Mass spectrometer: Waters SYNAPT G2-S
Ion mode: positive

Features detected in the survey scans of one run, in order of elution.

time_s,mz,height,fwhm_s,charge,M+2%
714,818.632,8.7e2,13,-,-
714,920.706,6.9e2,46,-,-
714,898.787,6.4e2,14,-,-
714,818.659,5.3e2,5,-,-
714,787.626,4.7e2,16,-,-
714,777.538,4.0e2,30,-,-
714,105.954,3.0e2,31,-,-
714,759.549,2.7e2,13,-,-
716,903.730,6.0e2,25,1,-
716,628.548,5.7e2,18,-,-
716,782.607,4.5e2,8,-,-
716,902.719,3.7e2,6,-,-
716,805.656,3.7e2,20,-,-
716,846.687,3.7e2,9,-,-
716,901.800,3.4e2,6,-,-
716,875.790,3.4e2,17,-,-
716,172.095,3.3e2,45,-,-
716,683.508,3.1e2,6,-,-
716,781.707,3.1e2,19,-,-
716,121.040,3.0e2,31,-,-
716,823.745,3.0e2,10,-,-
716,851.708,2.8e2,18,-,-
716,399.252,2.7e2,11,-,-
716,668.545,2.6e2,6,-,-
716,947.731,2.4e2,13,-,-
716,813.702,2.0e2,10,-,-
717,812.582,4.5e2,9,-,-
717,494.565,4.1e2,14,-,-
717,552.505,4.0e2,7,-,-
717,698.585,3.9e2,6,-,-
717,791.647,3.7e2,14,-,-
717,1096.849,3.6e2,7,-,-
717,291.141,3.5e2,34,-,-
717,709.415,3.4e2,14,-,-
717,421.351,3.0e2,8,-,-
717,283.174,2.6e2,5,-,-
718,775.616,6.7e2,11,-,-
718,820.628,4.7e2,27,-,-
718,809.744,4.5e2,24,-,-
718,760.580,4.2e2,21,-,-
